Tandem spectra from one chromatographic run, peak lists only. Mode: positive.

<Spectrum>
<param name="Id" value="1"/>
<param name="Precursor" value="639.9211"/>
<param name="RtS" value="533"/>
<productMz>493.039 495.163 511.056 513.082 513.232 594.219 596.269 622.216 624.246 625.192</productMz>
<rel>25 25 21 67 19 23 100 40 56 32</rel>
</Spectrum>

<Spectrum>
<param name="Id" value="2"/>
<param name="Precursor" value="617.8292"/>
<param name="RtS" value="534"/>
<productMz>283.018 317.097 318.024 318.218 319.041 360.091 471.048 506.055 600.104 602.301</productMz>
<rel>39 31 67 47 100 45 34 34 51 32</rel>
</Spectrum>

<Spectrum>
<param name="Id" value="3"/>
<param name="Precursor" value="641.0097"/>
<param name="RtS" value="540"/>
<productMz>319.821 352.032 495.089 513.152 518.084 594.210 595.200 622.259 624.223 625.148</productMz>
<rel>21 21 20 25 27 21 23 68 100 21</rel>
</Spectrum>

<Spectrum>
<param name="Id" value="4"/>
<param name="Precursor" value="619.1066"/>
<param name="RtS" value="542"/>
<productMz>275.084 307.897 354.063 359.866 402.022 456.053 512.928 572.219 600.195 601.336</productMz>
<rel>45 34 42 32 50 48 53 100 51 38</rel>
</Spectrum>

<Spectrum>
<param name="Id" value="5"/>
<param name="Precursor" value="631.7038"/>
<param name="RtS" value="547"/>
<productMz>231.948 275.105 276.139 331.130 400.048 485.157 596.279 613.303 614.224 615.236</productMz>
<rel>31 54 18 22 22 27 18 43 100 39</rel>
</Spectrum>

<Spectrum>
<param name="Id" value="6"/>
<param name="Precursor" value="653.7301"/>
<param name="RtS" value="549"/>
<productMz>507.197 508.210 509.152 525.190 527.171 608.254 609.202 610.255 636.210 638.264</productMz>
<rel>42 28 45 60 84 88 30 100 75 63</rel>
</Spectrum>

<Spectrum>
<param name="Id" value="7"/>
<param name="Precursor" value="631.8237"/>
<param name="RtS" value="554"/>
<productMz>202.960 231.918 313.066 335.929 400.197 452.976 547.147 613.359 614.177 615.171</productMz>
<rel>47 100 64 48 51 50 46 84 96 68</rel>
</Spectrum>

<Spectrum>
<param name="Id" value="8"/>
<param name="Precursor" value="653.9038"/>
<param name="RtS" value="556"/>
<productMz>525.228 526.342 527.206 608.212 609.171 610.346 611.287 636.229 637.223 638.210</productMz>
<rel>52 47 98 69 40 100 48 77 39 53</rel>
</Spectrum>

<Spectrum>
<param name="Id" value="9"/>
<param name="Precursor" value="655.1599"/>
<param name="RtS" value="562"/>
<productMz>359.898 395.835 510.180 527.123 543.679 610.343 611.116 636.399 637.171 638.240</productMz>
<rel>18 19 15 26 20 18 16 18 26 100</rel>
</Spectrum>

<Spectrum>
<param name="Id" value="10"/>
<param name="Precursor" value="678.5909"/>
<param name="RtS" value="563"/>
<productMz>335.925 337.917 352.059 352.956 465.059 551.194 565.136 566.201 660.219 661.297</productMz>
<rel>31 45 46 23 23 31 100 24 77 28</rel>
</Spectrum>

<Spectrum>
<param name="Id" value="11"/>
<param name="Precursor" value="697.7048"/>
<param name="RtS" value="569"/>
<productMz>551.244 552.219 569.237 571.275 652.304 653.276 654.241 679.311 680.277 681.245</productMz>
<rel>64 37 76 28 100 49 35 38 70 30</rel>
</Spectrum>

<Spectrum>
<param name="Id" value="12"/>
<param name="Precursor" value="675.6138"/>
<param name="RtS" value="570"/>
<productMz>232.022 314.175 529.108 547.072 639.337 640.243 657.286 658.321 659.370 660.286</productMz>
<rel>8 27 8 8 15 8 100 35 36 24</rel>
</Spectrum>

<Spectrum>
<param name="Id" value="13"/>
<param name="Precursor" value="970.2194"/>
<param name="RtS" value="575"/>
<productMz>425.069 427.068 525.170 556.218 598.213 599.209 638.254 639.286 656.294 657.259</productMz>
<rel>10 16 8 41 55 12 100 36 88 37</rel>
</Spectrum>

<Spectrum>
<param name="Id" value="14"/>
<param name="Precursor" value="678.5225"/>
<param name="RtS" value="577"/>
<productMz>352.042 507.119 565.189 598.219 620.244 621.238 622.226 660.278 661.250 662.249</productMz>
<rel>4 8 9 9 80 28 5 100 41 6</rel>
</Spectrum>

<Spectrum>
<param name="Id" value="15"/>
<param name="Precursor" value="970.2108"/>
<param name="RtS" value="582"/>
<productMz>424.989 525.128 556.168 598.195 599.217 638.187 638.357 639.289 656.281 657.275</productMz>
<rel>19 19 19 34 18 71 29 29 100 58</rel>
</Spectrum>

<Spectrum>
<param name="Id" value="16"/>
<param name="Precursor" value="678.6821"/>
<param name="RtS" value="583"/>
<productMz>507.025 551.184 565.195 598.268 620.216 621.255 634.151 660.262 661.253 662.287</productMz>
<rel>9 10 17 19 100 36 11 65 22 8</rel>
</Spectrum>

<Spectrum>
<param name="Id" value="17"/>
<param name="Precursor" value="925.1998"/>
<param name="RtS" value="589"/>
<productMz>321.941 392.983 413.016 584.283 589.223 590.218 607.288 608.267 612.216 612.462</productMz>
<rel>13 10 5 5 100 49 9 4 9 4</rel>
</Spectrum>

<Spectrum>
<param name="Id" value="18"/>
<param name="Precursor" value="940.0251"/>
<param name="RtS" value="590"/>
<productMz>540.835 584.228 603.219 612.184 613.116 806.210 858.303 921.080 921.414 923.180</productMz>
<rel>29 48 47 100 30 25 30 41 37 27</rel>
</Spectrum>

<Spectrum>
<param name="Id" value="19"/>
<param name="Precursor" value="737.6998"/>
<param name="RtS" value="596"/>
<productMz>240.989 351.055 352.059 353.095 367.013 369.049 656.232 718.330 719.385 720.420</productMz>
<rel>15 100 27 35 17 35 28 24 64 23</rel>
</Spectrum>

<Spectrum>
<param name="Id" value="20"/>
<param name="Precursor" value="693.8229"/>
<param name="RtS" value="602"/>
<productMz>579.274 612.260 613.205 634.258 635.243 636.207 674.266</productMz>
<rel>3 100 30 30 11 3 8</rel>
</Spectrum>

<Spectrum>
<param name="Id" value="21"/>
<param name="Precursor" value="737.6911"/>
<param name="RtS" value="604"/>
<productMz>504.304 569.090 626.269 638.259 640.106 654.279 655.169 656.202 657.227 691.272</productMz>
<rel>13 18 13 28 13 11 19 100 13 13</rel>
</Spectrum>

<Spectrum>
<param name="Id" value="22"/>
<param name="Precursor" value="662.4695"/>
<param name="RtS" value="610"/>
<productMz>217.961 235.998 335.971 336.941 353.985 449.073 450.056 549.135 550.159 551.190</productMz>
<rel>14 5 91 16 10 28 7 100 25 7</rel>
</Spectrum>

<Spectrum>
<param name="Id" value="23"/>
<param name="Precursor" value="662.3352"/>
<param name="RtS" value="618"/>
<productMz>217.959 335.991 337.020 353.991 449.040 450.078 549.171 550.182 643.303 644.323</productMz>
<rel>12 94 18 12 33 6 100 22 5 6</rel>
</Spectrum>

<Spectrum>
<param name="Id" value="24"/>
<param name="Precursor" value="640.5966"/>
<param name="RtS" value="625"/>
<productMz>186.023 196.024 197.020 214.014 214.999 427.045 428.069 527.158 528.140 612.296</productMz>
<rel>9 100 11 45 5 24 6 38 17 17</rel>
</Spectrum>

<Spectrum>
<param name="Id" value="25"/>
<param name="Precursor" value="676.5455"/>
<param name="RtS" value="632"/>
<productMz>217.988 335.997 336.981 349.994 353.971 449.036 463.078 549.190 563.171 564.165</productMz>
<rel>12 73 17 47 12 15 29 45 100 17</rel>
</Spectrum>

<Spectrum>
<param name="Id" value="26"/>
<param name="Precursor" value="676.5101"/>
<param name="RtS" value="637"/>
<productMz>217.988 232.042 336.012 337.021 350.016 463.098 549.154 550.161 563.184 564.181</productMz>
<rel>11 10 89 18 42 30 52 10 100 25</rel>
</Spectrum>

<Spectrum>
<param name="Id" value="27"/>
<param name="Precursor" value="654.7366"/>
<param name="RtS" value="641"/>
<productMz>196.031 210.014 211.031 213.995 228.006 441.110 527.118 541.162 542.132 626.296</productMz>
<rel>85 100 13 52 21 26 26 38 20 22</rel>
</Spectrum>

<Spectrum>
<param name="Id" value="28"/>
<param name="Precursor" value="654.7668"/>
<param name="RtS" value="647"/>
<productMz>196.010 209.998 214.000 227.955 427.074 441.081 527.117 541.148 542.161 626.259</productMz>
<rel>90 100 42 27 17 18 23 33 17 25</rel>
</Spectrum>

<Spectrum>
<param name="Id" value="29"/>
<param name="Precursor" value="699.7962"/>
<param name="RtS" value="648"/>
<productMz>196.013 210.044 214.003 654.298 655.249 656.239</productMz>
<rel>5 13 4 100 32 4</rel>
</Spectrum>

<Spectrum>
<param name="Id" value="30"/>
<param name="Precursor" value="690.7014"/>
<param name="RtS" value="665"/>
<productMz>232.012 335.996 350.014 351.025 463.068 477.095 563.186 564.173 577.201 578.216</productMz>
<rel>12 44 87 20 20 17 100 30 53 13</rel>
</Spectrum>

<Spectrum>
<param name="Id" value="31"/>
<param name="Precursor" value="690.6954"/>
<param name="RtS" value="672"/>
<productMz>231.987 335.986 349.997 351.002 463.060 477.050 563.182 564.187 577.198 578.163</productMz>
<rel>13 40 100 17 29 11 92 19 51 20</rel>
</Spectrum>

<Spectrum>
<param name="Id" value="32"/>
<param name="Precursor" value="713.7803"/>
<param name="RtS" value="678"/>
<productMz>210.015 228.039 441.028 541.182 668.317 669.271 670.289</productMz>
<rel>21 7 3 3 100 39 5</rel>
</Spectrum>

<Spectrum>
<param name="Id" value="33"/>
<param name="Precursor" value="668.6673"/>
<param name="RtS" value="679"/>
<productMz>196.036 210.017 211.025 214.025 228.019 441.054 541.147 542.179 555.177 640.314</productMz>
<rel>19 100 12 10 36 13 28 9 11 13</rel>
</Spectrum>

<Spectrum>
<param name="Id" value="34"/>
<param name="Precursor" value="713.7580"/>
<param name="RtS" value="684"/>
<productMz>210.087 228.042 441.060 541.186 668.350 669.259 670.312</productMz>
<rel>18 5 4 5 100 34 6</rel>
</Spectrum>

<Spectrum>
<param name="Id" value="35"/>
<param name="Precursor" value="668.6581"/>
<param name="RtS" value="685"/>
<productMz>196.040 210.036 211.049 214.021 228.007 441.070 455.081 541.147 555.155 640.324</productMz>
<rel>23 100 12 16 41 20 11 35 10 11</rel>
</Spectrum>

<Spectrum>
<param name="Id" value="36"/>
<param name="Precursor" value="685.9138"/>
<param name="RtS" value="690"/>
<productMz>668.339 669.293</productMz>
<rel>100 39</rel>
</Spectrum>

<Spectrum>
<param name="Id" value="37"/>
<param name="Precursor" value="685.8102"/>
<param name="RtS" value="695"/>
<productMz>640.324 668.336 669.277</productMz>
<rel>5 100 39</rel>
</Spectrum>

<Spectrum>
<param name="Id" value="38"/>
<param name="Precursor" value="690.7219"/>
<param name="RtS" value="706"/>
<productMz>232.034 336.015 350.011 351.012 463.070 477.092 563.219 564.195 577.195 578.204</productMz>
<rel>13 51 95 23 31 12 100 24 53 17</rel>
</Spectrum>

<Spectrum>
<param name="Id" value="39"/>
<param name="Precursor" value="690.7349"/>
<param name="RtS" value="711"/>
<productMz>231.994 336.018 350.020 351.014 463.078 477.111 563.204 564.210 577.184 578.226</productMz>
<rel>12 42 86 19 29 11 100 24 51 14</rel>
</Spectrum>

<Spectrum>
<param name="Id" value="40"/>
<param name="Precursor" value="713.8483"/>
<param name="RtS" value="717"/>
<productMz>210.035 211.029 228.031 441.094 541.253 668.340 669.263 670.330</productMz>
<rel>17 3 4 3 4 100 37 5</rel>
</Spectrum>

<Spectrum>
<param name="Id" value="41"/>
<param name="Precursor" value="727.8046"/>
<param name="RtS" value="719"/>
<productMz>210.030 211.027 228.047 455.116 473.124 555.216 654.352 682.363 683.284 684.314</productMz>
<rel>24 3 11 5 3 6 4 100 36 5</rel>
</Spectrum>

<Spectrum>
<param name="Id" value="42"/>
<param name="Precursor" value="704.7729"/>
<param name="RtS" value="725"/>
<productMz>232.031 250.055 350.016 351.025 368.002 477.115 478.156 577.212 578.183 579.161</productMz>
<rel>13 3 84 17 10 22 9 100 23 5</rel>
</Spectrum>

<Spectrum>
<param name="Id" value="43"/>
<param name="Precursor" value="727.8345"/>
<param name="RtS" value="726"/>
<productMz>210.083 211.045 228.050 455.151 555.234 682.366 683.257 684.310</productMz>
<rel>22 4 9 3 6 100 42 7</rel>
</Spectrum>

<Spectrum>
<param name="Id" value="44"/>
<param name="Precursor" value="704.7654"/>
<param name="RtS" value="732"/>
<productMz>232.021 250.028 350.023 351.019 367.979 477.103 478.102 577.191 578.184 579.200</productMz>
<rel>20 4 94 19 11 25 5 100 27 6</rel>
</Spectrum>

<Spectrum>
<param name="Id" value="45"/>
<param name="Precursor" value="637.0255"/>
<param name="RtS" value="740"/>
<productMz>210.031 211.023 553.803 554.009 554.618 555.091 555.920 556.191</productMz>
<rel>100 19 8 7 62 89 44 4</rel>
</Spectrum>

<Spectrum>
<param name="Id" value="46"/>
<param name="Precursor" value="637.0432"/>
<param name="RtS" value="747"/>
<productMz>209.998 211.015 553.616 554.766 555.148 555.973 631.366</productMz>
<rel>100 26 5 91 71 26 3</rel>
</Spectrum>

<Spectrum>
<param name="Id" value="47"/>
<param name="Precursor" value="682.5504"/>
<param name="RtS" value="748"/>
<productMz>200.038 210.032 211.051 227.983 327.988 455.056 555.212 556.196 654.311</productMz>
<rel>8 100 8 32 3 15 30 8 5</rel>
</Spectrum>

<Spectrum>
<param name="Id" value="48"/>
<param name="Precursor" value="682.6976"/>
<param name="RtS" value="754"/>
<productMz>200.100 210.005 211.044 227.998 327.950 455.075 555.195 556.221 655.197 666.579</productMz>
<rel>5 100 10 28 4 13 26 13 5 10</rel>
</Spectrum>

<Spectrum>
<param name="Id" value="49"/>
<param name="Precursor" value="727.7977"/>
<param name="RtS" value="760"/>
<productMz>210.041 211.106 228.035 455.093 555.217 682.326 683.290</productMz>
<rel>22 3 8 5 5 100 37</rel>
</Spectrum>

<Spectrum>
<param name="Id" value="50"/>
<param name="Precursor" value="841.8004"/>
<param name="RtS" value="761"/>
<productMz>365.007 440.012 498.082 499.180 567.201 713.326 714.370 731.384 797.450 823.394</productMz>
<rel>71 33 53 46 51 88 88 52 35 100</rel>
</Spectrum>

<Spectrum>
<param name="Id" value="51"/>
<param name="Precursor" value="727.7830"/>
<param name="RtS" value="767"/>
<productMz>210.021 227.985 455.068 555.219 682.313 683.272 684.315</productMz>
<rel>20 11 6 5 100 34 7</rel>
</Spectrum>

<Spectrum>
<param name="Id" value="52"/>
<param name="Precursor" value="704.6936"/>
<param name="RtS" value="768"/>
<productMz>232.001 232.985 350.004 351.022 368.020 477.126 478.054 577.188 578.179 579.234</productMz>
<rel>14 3 77 14 8 23 4 100 25 4</rel>
</Spectrum>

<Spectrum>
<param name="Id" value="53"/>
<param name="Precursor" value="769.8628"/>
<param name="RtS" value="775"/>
<productMz>357.017 425.038 439.047 443.049 469.080 498.110 499.122 634.283 635.241 721.420</productMz>
<rel>41 61 87 36 55 57 80 100 36 77</rel>
</Spectrum>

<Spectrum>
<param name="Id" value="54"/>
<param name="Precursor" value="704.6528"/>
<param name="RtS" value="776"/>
<productMz>232.002 349.975 350.816 351.033 364.111 477.010 545.358 577.194 578.317 685.223</productMz>
<rel>16 72 9 5 4 15 4 100 10 5</rel>
</Spectrum>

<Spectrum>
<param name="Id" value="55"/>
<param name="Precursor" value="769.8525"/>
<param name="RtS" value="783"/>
<productMz>223.897 442.981 499.141 515.255 634.215 696.495 721.286 750.317 751.549 752.377</productMz>
<rel>56 63 58 60 76 77 85 100 58 88</rel>
</Spectrum>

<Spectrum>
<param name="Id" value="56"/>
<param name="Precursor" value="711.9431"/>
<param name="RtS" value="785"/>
<productMz>210.054 213.967 388.054 668.316 675.443 693.232 693.409 694.240 695.353 696.185</productMz>
<rel>27 11 10 100 10 14 15 23 29 22</rel>
</Spectrum>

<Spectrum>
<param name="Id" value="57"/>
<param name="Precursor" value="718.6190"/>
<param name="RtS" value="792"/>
<productMz>231.974 246.046 349.980 351.024 364.022 365.033 477.139 491.107 591.222 592.281</productMz>
<rel>11 11 29 9 63 12 11 17 100 22</rel>
</Spectrum>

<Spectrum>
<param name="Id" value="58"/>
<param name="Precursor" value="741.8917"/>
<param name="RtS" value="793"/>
<productMz>209.991 224.017 228.034 463.119 569.221 601.625 668.294 696.345 697.319 698.342</productMz>
<rel>11 7 4 4 4 4 3 100 27 4</rel>
</Spectrum>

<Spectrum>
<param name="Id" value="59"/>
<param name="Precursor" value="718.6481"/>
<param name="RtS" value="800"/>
<productMz>245.988 349.943 364.031 491.154 525.147 576.406 591.179 592.133 640.243 699.334</productMz>
<rel>23 32 100 19 23 68 67 41 100 32</rel>
</Spectrum>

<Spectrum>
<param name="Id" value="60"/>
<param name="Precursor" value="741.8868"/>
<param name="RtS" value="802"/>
<productMz>210.043 451.236 463.053 601.312 607.179 622.742 694.366 696.328 697.402 724.209</productMz>
<rel>8 9 100 15 6 10 7 58 13 10</rel>
</Spectrum>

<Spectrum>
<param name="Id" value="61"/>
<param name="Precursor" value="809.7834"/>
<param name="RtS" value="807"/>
<productMz>425.029 426.009 443.031 481.192 499.099 500.156 761.411 762.467 763.425 778.484</productMz>
<rel>35 12 46 13 89 17 100 79 21 12</rel>
</Spectrum>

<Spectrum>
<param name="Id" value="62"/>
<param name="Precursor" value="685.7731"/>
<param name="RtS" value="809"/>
<productMz>196.017 399.948 527.179 544.398 563.499 611.437 640.260 641.281 666.645 668.181</productMz>
<rel>13 8 10 11 8 8 100 38 9 19</rel>
</Spectrum>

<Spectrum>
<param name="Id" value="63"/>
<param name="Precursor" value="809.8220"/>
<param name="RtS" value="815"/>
<productMz>442.966 499.125 500.109 683.929 693.397 694.428 761.339 763.625 790.522 791.086</productMz>
<rel>54 70 27 26 21 21 100 23 24 22</rel>
</Spectrum>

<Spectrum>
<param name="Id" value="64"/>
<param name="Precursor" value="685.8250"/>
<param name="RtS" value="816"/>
<productMz>196.074 366.178 427.128 428.098 639.834 640.262 641.124 641.269 666.388 667.403</productMz>
<rel>6 7 5 9 9 100 32 9 13 5</rel>
</Spectrum>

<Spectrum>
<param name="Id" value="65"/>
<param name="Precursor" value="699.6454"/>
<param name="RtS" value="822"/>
<productMz>196.030 210.033 440.945 458.678 541.146 654.288 655.252 656.262 675.366 682.158</productMz>
<rel>8 15 5 7 5 100 39 12 7 7</rel>
</Spectrum>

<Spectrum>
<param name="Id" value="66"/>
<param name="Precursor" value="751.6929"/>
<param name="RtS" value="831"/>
<productMz>293.078 349.125 367.030 368.053 668.298 669.332 709.285 710.256 733.378 734.422</productMz>
<rel>9 12 100 16 63 31 19 8 74 19</rel>
</Spectrum>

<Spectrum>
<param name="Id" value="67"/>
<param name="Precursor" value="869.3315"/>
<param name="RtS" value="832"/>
<productMz>367.040 385.049 721.307 733.354 751.120 751.421 752.307 850.650 851.094 851.392</productMz>
<rel>100 18 41 53 18 59 45 26 23 78</rel>
</Spectrum>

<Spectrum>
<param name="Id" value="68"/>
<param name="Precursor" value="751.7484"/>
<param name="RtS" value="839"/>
<productMz>293.001 367.067 668.324 669.271 687.741 709.100 709.370 711.191 721.212 733.378</productMz>
<rel>5 14 100 48 8 6 6 10 6 8</rel>
</Spectrum>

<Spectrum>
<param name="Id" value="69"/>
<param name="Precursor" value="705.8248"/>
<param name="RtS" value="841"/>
<productMz>425.040 426.077 477.076 490.929 625.160 626.228 657.390 658.331 659.349 687.475</productMz>
<rel>50 17 3 4 4 4 100 42 8 9</rel>
</Spectrum>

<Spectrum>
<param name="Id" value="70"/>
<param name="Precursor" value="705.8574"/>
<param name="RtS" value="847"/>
<productMz>349.998 477.214 480.365 544.369 577.206 578.161 657.259 657.487 658.450 704.245</productMz>
<rel>48 56 43 37 100 47 54 37 67 62</rel>
</Spectrum>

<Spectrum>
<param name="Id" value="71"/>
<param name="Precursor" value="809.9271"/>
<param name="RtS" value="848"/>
<productMz>409.081 425.041 426.039 443.040 444.092 499.106 500.129 761.431 762.418 763.406</productMz>
<rel>10 21 5 56 11 100 24 68 38 11</rel>
</Spectrum>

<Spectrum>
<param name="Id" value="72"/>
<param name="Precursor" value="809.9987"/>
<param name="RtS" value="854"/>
<productMz>425.025 425.959 443.013 444.044 481.139 499.147 500.158 501.087 761.424 762.449</productMz>
<rel>32 10 62 20 14 100 31 9 75 65</rel>
</Spectrum>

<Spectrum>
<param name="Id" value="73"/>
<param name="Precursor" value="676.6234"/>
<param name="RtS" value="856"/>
<productMz>217.811 336.005 349.972 367.955 449.011 463.128 549.097 563.145 564.130 565.266</productMz>
<rel>12 79 28 13 21 17 19 100 23 13</rel>
</Spectrum>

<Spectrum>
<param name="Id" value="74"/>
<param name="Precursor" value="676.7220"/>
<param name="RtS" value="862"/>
<productMz>231.928 335.970 350.023 353.895 367.960 448.926 463.165 549.136 563.167 564.165</productMz>
<rel>14 93 22 11 13 23 26 16 100 15</rel>
</Spectrum>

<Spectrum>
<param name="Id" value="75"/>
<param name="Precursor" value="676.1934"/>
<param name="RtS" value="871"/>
<productMz>217.860 335.980 349.946 350.975 389.050 419.007 481.038 549.058 563.175 564.164</productMz>
<rel>21 64 29 14 13 12 14 48 100 20</rel>
</Spectrum>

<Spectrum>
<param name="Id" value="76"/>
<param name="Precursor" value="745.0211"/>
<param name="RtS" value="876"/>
<productMz>607.240 608.287 663.361 664.341 665.349 666.305</productMz>
<rel>10 7 100 43 8 3</rel>
</Spectrum>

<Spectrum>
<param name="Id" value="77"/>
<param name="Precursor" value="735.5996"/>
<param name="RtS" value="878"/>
<productMz>533.159 534.162 653.379 654.276 655.367 656.297</productMz>
<rel>4 4 68 100 12 6</rel>
</Spectrum>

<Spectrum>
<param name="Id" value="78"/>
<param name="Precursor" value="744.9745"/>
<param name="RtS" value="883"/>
<productMz>607.269 608.324 609.398 663.391 664.302 664.755 665.422 665.715 675.247 677.307</productMz>
<rel>7 10 4 78 100 8 17 4 10 5</rel>
</Spectrum>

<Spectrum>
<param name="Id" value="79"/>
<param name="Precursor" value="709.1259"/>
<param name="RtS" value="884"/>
<productMz>607.332 608.308 609.346 663.389 664.290 665.303</productMz>
<rel>30 17 4 100 45 9</rel>
</Spectrum>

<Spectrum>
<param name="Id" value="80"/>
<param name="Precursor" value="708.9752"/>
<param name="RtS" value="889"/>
<productMz>425.077 607.301 608.329 609.330 659.430 663.381 664.323 665.394</productMz>
<rel>3 20 12 3 12 100 40 7</rel>
</Spectrum>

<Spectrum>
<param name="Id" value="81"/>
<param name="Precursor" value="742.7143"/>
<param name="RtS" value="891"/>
<productMz>607.147 608.228 663.336 664.351</productMz>
<rel>7 13 100 37</rel>
</Spectrum>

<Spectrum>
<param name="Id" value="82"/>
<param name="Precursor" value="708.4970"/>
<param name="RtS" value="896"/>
<productMz>425.008 607.240 608.319 641.526 659.421 660.322 663.325 664.352 691.519</productMz>
<rel>8 46 29 6 15 9 100 44 5</rel>
</Spectrum>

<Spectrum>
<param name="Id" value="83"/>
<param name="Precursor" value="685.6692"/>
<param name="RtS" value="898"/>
<productMz>195.935 384.835 445.013 473.178 603.303 639.703 640.232 641.168 642.170 662.428</productMz>
<rel>9 5 5 7 6 6 100 19 11 6</rel>
</Spectrum>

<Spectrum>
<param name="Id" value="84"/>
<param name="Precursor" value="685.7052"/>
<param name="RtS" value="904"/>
<productMz>195.853 196.030 214.080 428.275 616.444 640.242 641.243 662.960 668.353 669.425</productMz>
<rel>11 9 14 12 8 100 37 11 11 8</rel>
</Spectrum>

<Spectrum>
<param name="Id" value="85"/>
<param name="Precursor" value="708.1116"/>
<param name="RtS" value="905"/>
<productMz>425.014 425.973 551.104 607.291 608.222 608.451 641.371 661.397 663.372 664.307</productMz>
<rel>8 12 9 39 9 7 10 9 100 25</rel>
</Spectrum>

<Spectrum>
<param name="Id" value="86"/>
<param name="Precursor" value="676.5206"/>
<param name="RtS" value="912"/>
<productMz>218.007 336.035 350.012 448.960 449.941 463.085 549.012 563.055 563.186 593.331</productMz>
<rel>44 100 42 28 22 38 42 86 48 19</rel>
</Spectrum>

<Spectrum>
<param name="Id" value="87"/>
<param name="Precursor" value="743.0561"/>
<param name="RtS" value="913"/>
<productMz>447.070 547.152 603.365 606.537 607.277 608.406 609.156 663.362 664.322 665.320</productMz>
<rel>5 4 5 5 12 5 9 100 50 5</rel>
</Spectrum>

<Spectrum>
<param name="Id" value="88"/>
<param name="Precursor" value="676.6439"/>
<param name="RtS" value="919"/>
<productMz>217.915 336.001 336.997 350.016 350.976 353.909 463.048 512.084 549.158 563.159</productMz>
<rel>15 100 17 49 21 18 58 12 33 100</rel>
</Spectrum>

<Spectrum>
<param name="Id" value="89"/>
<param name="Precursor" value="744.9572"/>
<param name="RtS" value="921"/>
<productMz>283.115 331.022 366.991 374.928 601.241 603.335 637.335 664.113 664.413 665.396</productMz>
<rel>37 34 68 46 30 37 30 36 100 26</rel>
</Spectrum>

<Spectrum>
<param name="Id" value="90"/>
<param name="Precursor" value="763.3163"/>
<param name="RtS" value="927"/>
<productMz>413.030 529.304 530.189 531.294 547.257 548.284 681.402 681.898 682.302 683.291</productMz>
<rel>25 18 33 14 34 57 30 13 100 34</rel>
</Spectrum>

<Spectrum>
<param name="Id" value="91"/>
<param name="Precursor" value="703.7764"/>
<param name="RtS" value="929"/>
<productMz>349.943 388.918 563.369 563.537 564.312 569.228 578.178 673.318 685.189 686.371</productMz>
<rel>49 83 85 52 100 54 28 37 24 34</rel>
</Spectrum>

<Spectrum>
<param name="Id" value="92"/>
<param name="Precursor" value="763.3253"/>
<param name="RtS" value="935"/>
<productMz>209.928 529.242 529.996 531.053 562.116 582.429 622.491 682.365 689.684 716.366</productMz>
<rel>6 35 13 15 12 11 18 100 7 22</rel>
</Spectrum>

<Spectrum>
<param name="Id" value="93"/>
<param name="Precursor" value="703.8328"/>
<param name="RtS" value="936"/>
<productMz>200.022 249.887 563.334 563.517 564.456 566.241 577.214 622.209 635.584 645.335</productMz>
<rel>13 22 82 13 100 13 19 17 11 11</rel>
</Spectrum>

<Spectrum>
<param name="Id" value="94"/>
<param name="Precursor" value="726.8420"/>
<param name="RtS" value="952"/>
<productMz>456.080 545.429 547.179 561.248 562.324 663.370 664.335 681.270 682.386 683.362</productMz>
<rel>6 5 6 20 4 6 5 100 58 15</rel>
</Spectrum>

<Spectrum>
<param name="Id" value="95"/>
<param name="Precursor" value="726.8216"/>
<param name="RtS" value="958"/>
<productMz>209.983 412.961 545.334 601.087 642.266 643.179 663.179 681.389 682.293 683.222</productMz>
<rel>18 15 8 12 17 18 24 100 51 29</rel>
</Spectrum>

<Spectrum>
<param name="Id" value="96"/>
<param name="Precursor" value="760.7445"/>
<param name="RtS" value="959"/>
<productMz>507.990 543.243 561.147 562.085 614.273 680.237 681.385 682.054 682.387 683.386</productMz>
<rel>4 8 5 5 5 12 100 6 69 13</rel>
</Spectrum>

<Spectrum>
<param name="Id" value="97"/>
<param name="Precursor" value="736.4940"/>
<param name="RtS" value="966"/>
<productMz>259.185 538.393 539.316 574.402 653.494 654.256 655.286 656.311 674.536 688.367</productMz>
<rel>4 10 6 4 5 100 27 4 7 4</rel>
</Spectrum>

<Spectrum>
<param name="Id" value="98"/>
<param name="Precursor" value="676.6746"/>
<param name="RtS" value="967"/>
<productMz>335.987 349.947 351.081 354.897 449.102 463.051 549.172 563.172 564.123 566.208</productMz>
<rel>97 60 41 15 38 22 80 100 36 20</rel>
</Spectrum>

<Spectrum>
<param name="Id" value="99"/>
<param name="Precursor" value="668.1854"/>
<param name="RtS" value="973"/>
<productMz>586.335 587.322 588.297</productMz>
<rel>83 100 17</rel>
</Spectrum>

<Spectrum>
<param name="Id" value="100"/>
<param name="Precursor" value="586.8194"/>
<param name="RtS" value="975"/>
<productMz>474.145 475.184 530.220 531.196 532.103</productMz>
<rel>56 18 100 24 5</rel>
</Spectrum>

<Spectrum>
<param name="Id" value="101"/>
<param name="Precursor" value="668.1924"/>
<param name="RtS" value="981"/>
<productMz>348.948 524.959 531.304 550.366 586.411 587.283 588.311 590.397 604.429 649.342</productMz>
<rel>8 8 5 5 35 100 18 5 7 15</rel>
</Spectrum>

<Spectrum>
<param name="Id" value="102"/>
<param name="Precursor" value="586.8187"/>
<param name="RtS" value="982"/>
<productMz>336.022 348.959 474.071 475.192 476.116 530.146 530.354 531.199 570.398 585.241</productMz>
<rel>9 8 100 49 17 53 56 42 9 12</rel>
</Spectrum>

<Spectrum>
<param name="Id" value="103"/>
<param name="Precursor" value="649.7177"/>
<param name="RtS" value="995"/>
<productMz>241.006 249.025 252.966 331.134 349.072 367.070 368.010 384.993 631.381 632.286</productMz>
<rel>11 11 14 10 30 100 24 21 55 13</rel>
</Spectrum>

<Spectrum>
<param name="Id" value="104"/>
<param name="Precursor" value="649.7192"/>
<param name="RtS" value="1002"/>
<productMz>271.072 296.173 320.961 331.103 366.679 367.127 368.176 382.116 566.897 631.466</productMz>
<rel>40 30 53 30 29 66 38 52 37 100</rel>
</Spectrum>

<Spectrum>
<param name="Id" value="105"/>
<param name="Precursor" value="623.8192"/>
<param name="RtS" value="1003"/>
<productMz>212.147 349.064 367.081 368.021 477.040 486.304 525.214 605.390 606.375 607.309</productMz>
<rel>41 22 100 42 41 25 25 37 22 41</rel>
</Spectrum>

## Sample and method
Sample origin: Fungi
MS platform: amaZon X
Preparation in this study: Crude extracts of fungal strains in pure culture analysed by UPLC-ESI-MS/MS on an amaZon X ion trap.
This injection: method: UPLC-ESI-MS/MS, amaZon X; setting: root endosphere isolate; material: crude extract of pure fungal culture
Project: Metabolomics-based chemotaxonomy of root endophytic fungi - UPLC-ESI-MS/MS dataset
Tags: Endophytes, Fungi
Repository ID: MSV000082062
